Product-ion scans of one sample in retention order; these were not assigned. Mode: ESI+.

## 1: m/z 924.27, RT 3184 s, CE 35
267.24 95
280.93 99
325.16 328
326.99 94
341.17 353
355.13 733
370.95 90
420.21 85
428.97 797
445.05 136
645.11 86
668.25 98
860.47 97
878.62 90
887.19 334
888.26 999
888.91 467
907.44 555

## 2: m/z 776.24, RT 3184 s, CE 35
267.04 135
281.19 516
296.95 176
341.08 292
355.08 345
371.06 443
428.99 603
444.83 310
493.81 269
494.56 154
495.47 280
496.37 127
502.95 999
518.84 141
521.40 155
522.46 194
740.27 756
740.99 196

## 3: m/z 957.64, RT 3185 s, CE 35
313.45 118
329.39 118
464.09 172
492.51 200
495.67 124
600.52 220
615.53 302
616.59 890
617.34 999
618.52 492
686.19 152
701.46 250
749.38 138
779.25 350
803.54 155
877.82 196
881.47 414
941.78 287

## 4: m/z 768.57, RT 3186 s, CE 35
309.35 33
311.31 31
335.34 47
337.38 55
571.48 254
589.45 999
733.30 46
751.08 20

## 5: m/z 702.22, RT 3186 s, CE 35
207.13 72
223.26 90
267.04 171
281.09 244
297.06 186
341.10 219
355.12 380
371.04 443
429.00 999
444.35 106
445.09 839
518.93 94
650.47 59
666.07 291
666.82 512
683.16 141
684.01 116
685.06 92

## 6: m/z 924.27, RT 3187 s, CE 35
266.99 131
281.15 63
325.07 80
327.26 57
341.09 263
354.99 328
428.99 719
445.05 147
502.86 103
660.97 62
668.23 89
669.20 72
879.25 58
887.29 256
887.94 567
888.59 999
905.57 66
907.30 181

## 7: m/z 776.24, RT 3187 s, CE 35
249.03 167
267.14 203
281.06 740
296.98 120
341.02 254
355.13 320
370.97 365
428.98 438
444.86 368
493.42 107
494.53 327
495.37 234
496.41 91
497.40 123
502.97 931
519.20 166
739.28 101
740.44 999

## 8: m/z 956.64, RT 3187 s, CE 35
285.27 74
313.42 218
338.47 112
433.97 83
483.27 73
520.97 76
537.81 94
541.57 204
599.63 235
610.85 101
616.36 360
617.55 999
701.40 108
760.65 79
829.26 90
898.72 95
939.87 215
941.35 119

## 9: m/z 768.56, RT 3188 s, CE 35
309.36 27
311.28 42
335.30 59
337.30 62
571.57 231
588.84 80
589.46 999
732.68 16
733.38 45
751.21 15

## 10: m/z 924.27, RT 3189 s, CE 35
267.01 47
281.10 96
325.15 44
327.14 40
341.07 246
355.01 312
370.99 216
429.00 599
445.00 137
593.21 47
849.40 42
878.80 48
886.20 48
887.91 506
888.58 999
889.22 50
906.84 67
907.57 64

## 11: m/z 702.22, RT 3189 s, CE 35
207.07 95
222.96 144
267.07 130
281.10 198
296.98 138
314.82 55
341.10 207
355.06 283
371.00 582
428.97 999
444.95 955
518.94 82
665.52 95
666.36 521
667.01 137
683.48 204
684.64 112
685.35 67

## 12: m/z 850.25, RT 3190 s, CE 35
251.02 88
267.07 162
281.12 340
340.99 166
355.00 999
370.89 263
429.00 208
444.97 302
502.89 215
518.70 81
543.46 118
545.41 304
546.39 185
547.50 249
636.14 173
813.44 151
814.54 991
833.28 148

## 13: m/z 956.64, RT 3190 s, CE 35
313.26 183
338.18 155
357.23 138
423.40 469
561.66 132
598.68 372
615.34 248
616.44 791
617.47 999
713.73 292
761.90 261
775.28 182
819.53 128
859.54 172
875.78 199
899.88 128
921.63 256
939.98 262

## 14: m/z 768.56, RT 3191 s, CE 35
309.30 30
311.33 43
335.31 46
337.29 56
571.41 213
589.36 999
715.43 10
732.66 18
733.37 50
751.23 12

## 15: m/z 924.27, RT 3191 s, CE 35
266.97 102
281.22 113
325.16 96
341.15 160
355.05 432
371.12 96
428.92 656
444.88 198
668.48 78
669.31 110
670.41 58
818.88 60
860.03 118
873.28 70
887.98 999
888.67 909
905.77 84
907.09 368

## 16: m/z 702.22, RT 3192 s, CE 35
207.09 112
223.19 143
267.07 185
281.09 197
297.02 161
340.99 260
355.17 342
370.88 472
429.05 999
444.99 799
462.48 55
518.83 49
650.18 88
665.99 223
666.63 632
683.32 127
684.10 131
685.26 115

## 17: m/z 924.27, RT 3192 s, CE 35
281.23 110
282.08 69
341.07 320
355.07 320
356.18 116
371.34 138
371.99 72
428.99 898
430.15 312
444.98 88
445.87 74
503.14 112
646.56 77
887.60 194
888.54 906
889.42 999
906.91 168
908.34 145

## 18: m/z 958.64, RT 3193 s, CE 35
313.20 125
447.03 103
465.64 134
599.83 189
615.72 285
616.50 184
617.13 296
617.73 999
664.21 75
701.60 96
702.52 124
752.05 117
778.13 76
843.93 114
853.89 133
890.92 95
895.92 107
939.53 99

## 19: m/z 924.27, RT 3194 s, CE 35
267.14 61
281.21 151
325.15 100
341.00 279
355.19 509
370.95 223
428.98 999
444.87 194
502.82 114
518.85 76
576.58 42
650.43 76
666.87 24
886.78 28
887.53 57
888.37 615
906.20 48
907.11 25

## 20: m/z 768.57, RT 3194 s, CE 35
309.41 34
311.35 49
335.29 98
337.47 109
467.52 49
505.41 51
549.41 55
571.48 332
588.90 149
589.57 999
656.62 29
722.92 36
733.40 141
735.69 27
750.14 90
751.05 43
752.20 30
768.18 38

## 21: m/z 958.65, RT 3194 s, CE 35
313.41 310
431.47 108
485.50 106
506.48 132
559.68 103
610.53 148
615.86 101
616.52 660
617.57 999
679.16 167
701.47 106
743.53 283
758.13 111
760.98 146
778.45 123
898.86 175
939.77 225
940.77 699

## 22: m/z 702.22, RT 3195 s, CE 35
207.17 95
223.08 165
267.15 162
281.15 242
297.10 151
341.05 213
355.16 353
370.50 99
371.11 514
428.99 999
445.01 805
518.78 71
650.74 62
665.93 362
666.74 514
683.79 228
684.52 77
685.31 97

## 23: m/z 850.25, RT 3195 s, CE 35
267.05 189
281.04 410
341.17 138
355.17 947
371.05 417
429.13 326
444.92 260
502.92 373
518.75 91
543.36 157
545.44 335
547.45 305
576.58 134
635.17 105
636.22 283
813.55 173
814.50 999
833.43 235

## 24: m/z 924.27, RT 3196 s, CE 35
267.07 53
281.08 126
325.00 100
341.02 286
355.13 513
358.47 33
371.01 241
415.02 23
428.99 999
445.00 194
502.98 75
518.84 61
576.72 37
650.50 40
666.73 34
886.78 19
888.39 579
906.32 33

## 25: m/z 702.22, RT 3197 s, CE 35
207.15 86
223.08 121
267.00 148
281.21 225
296.93 169
341.11 166
355.21 374
371.05 482
429.00 999
444.37 159
445.08 757
518.81 76
650.17 44
666.10 487
666.71 399
683.25 93
683.85 121
684.96 101

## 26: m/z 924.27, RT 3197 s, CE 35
267.03 81
281.06 91
282.13 72
325.18 104
341.20 238
342.07 104
355.06 251
356.22 67
370.72 67
429.01 490
430.09 157
444.76 119
502.75 57
683.86 69
865.28 70
887.60 108
888.54 734
889.43 999

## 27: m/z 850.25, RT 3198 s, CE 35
267.07 255
281.15 373
325.05 88
341.05 170
355.16 999
371.01 185
428.93 256
445.09 298
503.07 156
543.23 99
545.55 215
547.52 217
576.39 112
635.38 129
636.29 141
813.52 116
814.42 872
832.78 135

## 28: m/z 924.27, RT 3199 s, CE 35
267.23 60
280.98 94
291.19 66
325.02 88
341.08 204
355.13 350
371.16 152
429.03 689
444.85 129
518.91 66
650.45 82
669.45 67
865.86 72
887.24 58
888.49 999
905.57 143
906.63 72
907.30 292

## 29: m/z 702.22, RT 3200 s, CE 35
207.10 67
223.10 129
267.13 195
281.12 203
297.02 141
341.09 189
355.11 334
371.01 486
429.01 999
444.97 852
462.51 56
518.95 59
650.32 95
665.95 217
666.62 413
683.50 166
684.52 125
685.42 52

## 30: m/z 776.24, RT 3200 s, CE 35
267.06 110
281.19 710
296.96 127
298.81 106
341.14 298
355.17 422
371.11 472
429.07 534
444.86 407
455.40 80
494.52 96
502.91 999
518.80 218
523.48 72
739.84 280
740.55 780
757.61 105
759.27 85

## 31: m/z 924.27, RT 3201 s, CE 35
266.95 176
281.27 111
325.07 257
325.97 166
341.08 161
342.34 145
355.06 511
356.17 208
371.10 148
429.00 790
430.00 576
503.92 141
668.99 163
867.80 147
887.73 233
888.81 999
889.46 672
908.02 228

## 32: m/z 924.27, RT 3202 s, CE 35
267.17 79
281.04 119
325.17 116
341.05 243
355.15 544
371.03 189
429.06 999
444.87 184
502.95 119
518.55 49
519.18 43
576.70 38
650.33 56
872.21 24
887.67 139
888.57 556
905.86 25
906.68 32

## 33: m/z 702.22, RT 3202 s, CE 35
207.15 69
223.11 130
267.14 144
281.07 202
296.96 118
314.49 63
341.09 220
355.18 366
370.90 510
429.09 842
444.89 999
519.02 53
650.43 46
665.67 134
666.59 649
683.09 104
683.86 109
685.05 121

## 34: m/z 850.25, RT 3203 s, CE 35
267.15 238
281.21 388
325.11 83
341.06 144
355.13 999
370.99 315
429.01 313
445.09 237
502.88 256
518.81 125
545.44 128
547.46 165
636.23 176
813.72 230
814.60 783
831.39 81
832.22 157
833.22 236

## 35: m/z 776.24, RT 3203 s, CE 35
267.23 129
281.13 778
296.89 154
298.86 72
325.17 72
341.09 268
355.04 246
371.04 390
388.71 93
429.11 403
444.93 277
495.37 136
502.93 999
518.83 196
613.44 85
740.20 564
740.82 293
757.55 152

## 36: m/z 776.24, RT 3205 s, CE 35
267.03 132
281.12 605
297.31 99
341.19 191
355.07 284
371.01 368
428.97 579
444.93 409
494.65 117
495.31 82
497.11 83
502.38 130
503.08 440
518.75 253
523.45 84
739.45 122
740.53 999
758.59 108

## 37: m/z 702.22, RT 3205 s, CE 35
207.12 75
223.05 114
267.10 141
281.13 234
297.10 128
341.03 232
355.09 265
371.02 541
429.07 999
444.28 77
445.07 900
518.99 77
650.70 62
665.93 290
666.68 463
683.39 139
684.27 139
685.31 150

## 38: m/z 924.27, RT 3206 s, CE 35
281.13 213
324.99 183
341.15 480
355.00 446
370.92 234
428.91 845
444.78 128
603.81 96
646.27 87
657.35 99
667.35 83
796.65 98
810.49 168
812.56 97
887.99 805
888.68 999
905.59 182
907.29 207

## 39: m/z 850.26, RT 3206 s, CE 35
251.14 79
267.13 115
281.11 344
341.06 196
355.09 999
371.14 210
429.01 173
445.11 250
503.02 229
543.44 108
547.41 90
576.68 101
635.25 88
636.29 102
813.91 200
814.57 571
832.40 86
833.31 88

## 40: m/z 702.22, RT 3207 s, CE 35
207.10 106
223.13 154
267.05 109
281.06 194
297.08 142
314.49 79
341.15 98
355.16 266
370.92 511
428.96 759
444.93 999
518.76 89
650.46 91
653.39 47
665.95 217
666.67 578
683.29 60
685.06 62

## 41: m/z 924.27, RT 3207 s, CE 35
267.08 36
281.15 53
325.14 46
341.15 154
355.14 172
370.99 87
429.12 381
445.13 97
502.97 41
518.76 63
643.74 35
669.08 40
683.63 45
866.27 37
887.59 156
888.42 999
905.37 41
907.43 59

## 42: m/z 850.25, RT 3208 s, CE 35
251.11 100
267.03 172
281.11 287
325.07 112
341.09 227
355.14 999
371.03 306
428.99 290
444.96 194
502.95 249
519.06 123
543.35 100
576.46 81
635.12 129
636.23 235
813.78 265
814.52 649
833.53 96

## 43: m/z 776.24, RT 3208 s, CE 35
267.11 256
281.16 887
296.99 144
341.05 185
354.99 318
370.93 527
429.03 606
445.06 376
455.60 108
495.35 133
502.90 999
513.52 108
518.83 367
521.41 106
740.07 603
740.75 760
757.56 171
759.04 180

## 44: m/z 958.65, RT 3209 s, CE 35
313.47 282
345.06 119
411.38 123
431.05 138
445.73 119
465.21 165
504.57 118
598.27 143
610.54 179
616.59 599
617.47 999
712.72 149
795.04 117
809.58 131
859.95 132
869.96 118
939.34 185
941.49 173

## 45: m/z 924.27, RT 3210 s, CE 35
267.13 64
281.16 115
325.14 100
341.14 234
355.10 478
371.05 193
428.96 999
444.93 168
502.91 82
518.79 62
576.91 27
650.41 60
666.16 25
872.02 23
887.50 61
888.36 534
906.20 52
907.20 33

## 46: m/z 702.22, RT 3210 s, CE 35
207.11 117
223.19 97
267.10 174
281.23 194
297.07 115
341.08 234
355.20 257
370.96 527
428.46 127
429.09 999
444.95 843
518.88 83
650.27 70
665.65 134
666.54 592
682.87 88
684.21 143
685.25 141

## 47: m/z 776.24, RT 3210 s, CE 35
249.13 131
267.06 148
281.01 875
296.85 106
324.99 87
341.15 275
355.05 187
370.95 418
429.04 505
444.89 457
493.38 91
494.34 100
495.38 140
502.81 999
518.53 199
523.61 75
740.54 654
759.33 129

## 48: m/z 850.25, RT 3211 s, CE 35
267.07 172
281.12 276
341.16 182
355.12 999
371.03 295
428.99 208
444.93 340
502.89 154
518.90 97
543.47 109
544.85 62
547.52 78
576.57 97
636.26 264
813.10 68
814.40 800
832.86 91
833.52 134

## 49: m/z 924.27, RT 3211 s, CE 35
281.28 70
325.14 98
341.06 111
355.07 239
355.97 109
370.89 64
428.99 557
429.99 213
502.92 58
647.42 50
657.41 48
668.99 61
669.67 58
743.99 116
887.71 226
888.45 281
889.39 999
907.78 94

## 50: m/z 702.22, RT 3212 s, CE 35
207.17 77
223.15 144
267.02 108
281.21 213
297.07 142
314.63 74
341.15 111
355.06 279
370.98 506
429.06 738
444.95 999
462.45 59
518.73 77
650.36 62
665.97 153
666.62 609
683.18 76
684.40 49

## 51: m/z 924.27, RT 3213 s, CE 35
267.13 51
281.16 87
325.05 80
327.17 32
341.06 203
355.08 386
371.02 82
428.95 482
444.82 76
518.76 43
668.74 38
669.60 60
799.18 30
887.17 121
888.43 999
905.40 28
906.76 48
907.60 75

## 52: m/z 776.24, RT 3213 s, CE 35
251.04 106
267.05 209
281.16 972
296.90 206
325.03 144
341.15 330
355.16 269
370.94 508
429.04 736
444.95 484
493.28 140
495.37 123
502.22 129
503.01 799
518.85 322
739.49 220
740.50 999
759.05 110

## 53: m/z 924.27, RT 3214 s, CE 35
267.09 100
281.06 167
340.98 234
342.19 205
355.13 565
371.02 185
428.92 780
430.08 416
445.01 324
651.82 135
669.38 135
778.85 117
842.17 111
842.88 162
888.54 999
889.24 795
889.90 780
907.64 155

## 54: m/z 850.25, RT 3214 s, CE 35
265.09 69
267.04 143
281.11 264
341.10 163
355.19 999
370.96 250
429.02 294
445.03 219
502.82 256
519.02 83
547.37 66
576.57 151
635.18 115
636.25 264
814.20 656
814.89 226
832.38 155
833.40 180

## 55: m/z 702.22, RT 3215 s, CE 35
207.13 82
223.08 143
267.09 103
281.15 145
297.12 140
314.65 79
341.08 75
355.15 299
371.03 482
428.97 813
444.91 999
462.62 46
518.76 89
650.65 71
665.02 42
666.47 768
683.10 61
684.13 48

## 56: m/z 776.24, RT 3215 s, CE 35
265.24 112
267.15 180
281.05 999
296.94 183
341.06 278
355.09 274
371.07 672
388.19 96
429.04 431
444.88 369
502.27 171
503.01 956
518.85 184
712.80 118
739.53 173
740.57 628
757.60 107
759.60 95

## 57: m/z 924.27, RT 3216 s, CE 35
267.02 61
280.92 37
298.10 32
325.09 94
341.02 160
355.21 264
370.80 179
428.94 559
445.02 102
460.75 31
518.87 40
643.67 46
668.10 62
669.13 36
673.77 34
887.67 231
888.42 999
907.22 76

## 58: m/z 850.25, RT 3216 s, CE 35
267.13 236
281.18 509
341.10 173
355.12 955
371.06 361
429.02 238
444.97 306
502.87 345
518.81 117
543.49 98
545.27 167
576.65 99
635.26 215
636.43 512
813.69 103
814.50 999
831.91 109
832.88 90

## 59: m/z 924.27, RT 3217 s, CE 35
281.25 69
325.04 103
341.10 110
341.84 81
355.10 308
356.11 101
371.13 101
372.12 65
428.97 345
430.03 210
445.40 112
502.95 46
503.79 48
669.31 41
875.63 42
888.34 457
889.43 999
908.33 212

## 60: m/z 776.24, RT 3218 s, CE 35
249.07 42
251.15 38
265.19 58
267.07 120
281.13 559
296.99 120
341.18 135
355.15 235
370.94 400
388.61 75
428.97 437
444.97 347
502.84 716
518.80 221
724.45 38
739.02 28
740.44 999
758.48 45

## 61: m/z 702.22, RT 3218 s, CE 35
207.12 55
223.15 125
267.07 143
281.14 170
297.06 118
314.59 50
341.04 251
355.11 256
370.46 54
371.15 433
428.99 999
444.89 856
650.64 50
665.78 150
666.51 532
683.62 105
684.72 91
685.38 58

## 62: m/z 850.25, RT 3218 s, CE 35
250.99 93
267.12 188
281.05 347
341.11 165
355.07 999
370.96 271
429.07 188
444.92 306
502.32 83
502.99 200
518.84 88
576.69 87
635.26 108
636.32 276
814.11 706
814.89 280
832.41 119
833.40 154

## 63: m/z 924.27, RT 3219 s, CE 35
267.07 72
281.04 173
325.23 92
341.12 248
355.13 388
371.10 188
429.07 872
444.55 84
445.17 87
502.74 103
644.14 70
649.42 72
878.06 73
887.33 185
887.96 273
888.61 999
906.35 93
907.39 239

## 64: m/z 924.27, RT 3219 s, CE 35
267.10 75
281.24 124
325.01 104
341.15 147
355.09 295
356.15 134
371.00 202
429.05 581
429.97 227
444.97 107
445.74 97
502.77 56
879.27 66
887.34 89
887.98 163
888.74 999
889.65 392
908.18 80

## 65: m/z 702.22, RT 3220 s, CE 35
207.07 70
223.06 169
267.09 129
281.06 186
297.07 162
314.73 63
341.15 95
355.10 311
370.97 526
428.99 836
444.87 999
518.92 75
650.16 43
650.82 64
665.99 268
666.64 635
683.54 95
685.28 52

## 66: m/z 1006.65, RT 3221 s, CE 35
359.30 129
361.21 300
363.13 194
390.56 170
408.67 128
481.20 278
619.51 150
665.41 221
666.24 183
695.47 470
749.39 999
801.41 223
809.65 168
896.40 294
910.93 148
915.61 131
963.81 137
988.56 309

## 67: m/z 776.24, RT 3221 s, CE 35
267.10 222
281.14 743
296.97 127
298.82 98
341.09 130
355.14 263
371.08 362
388.45 131
429.02 595
444.72 299
445.33 57
495.53 104
502.83 999
518.88 103
739.86 189
740.61 665
757.60 85
758.90 79

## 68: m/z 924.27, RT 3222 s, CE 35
267.05 99
281.07 161
324.99 92
340.97 70
341.58 61
355.06 363
357.00 54
370.80 239
428.95 554
444.98 115
589.61 45
668.98 63
709.36 54
841.99 95
887.72 239
888.60 999
905.47 139
907.08 110

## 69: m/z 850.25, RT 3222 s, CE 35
267.15 128
281.13 284
324.99 42
341.19 128
355.14 999
371.12 223
429.10 127
444.93 177
502.88 307
518.90 103
545.34 40
576.65 153
635.40 43
636.35 97
813.36 122
814.52 723
831.57 73
833.50 152

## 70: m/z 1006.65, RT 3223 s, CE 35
287.24 20
359.12 19
361.31 496
362.30 84
363.39 77
431.32 17
523.22 52
555.35 26
573.55 79
574.50 24
647.51 120
648.52 58
665.47 999
666.58 292
791.38 39
809.31 180
810.39 80
827.19 92

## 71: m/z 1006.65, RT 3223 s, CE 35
287.52 248
349.34 186
522.97 193
535.46 208
565.10 237
569.20 162
647.58 222
664.88 179
665.64 764
668.44 253
701.32 324
774.61 328
789.17 170
809.30 297
883.60 192
895.83 751
960.12 232
988.37 999

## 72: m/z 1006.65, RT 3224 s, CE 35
361.31 209
362.45 321
363.59 259
553.67 174
575.85 211
665.45 292
695.38 999
696.29 329
749.42 469
783.60 136
790.51 175
803.44 150
876.03 187
895.69 267
896.62 236
945.78 196
972.54 132
988.13 162

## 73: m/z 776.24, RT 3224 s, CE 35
249.20 86
251.09 107
265.06 94
267.09 219
281.13 827
297.03 98
341.03 333
355.13 257
371.10 585
388.94 98
429.01 671
445.02 515
502.30 217
503.05 999
518.63 247
740.10 357
740.83 468
759.42 67

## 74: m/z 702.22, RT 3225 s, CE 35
207.07 85
223.16 193
266.97 178
281.18 278
297.01 199
341.04 299
355.12 432
358.32 45
370.94 472
429.07 999
445.01 995
462.71 53
518.83 66
665.50 79
666.61 772
683.58 206
684.51 81
685.27 99

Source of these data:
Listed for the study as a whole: Physcomitrium patens, blank sample
Acquired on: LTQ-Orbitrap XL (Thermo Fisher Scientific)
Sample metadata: treatment: 15N treatment; organism: Physcomitrium patens; tissue: gametophore; strain: Gransden
Title: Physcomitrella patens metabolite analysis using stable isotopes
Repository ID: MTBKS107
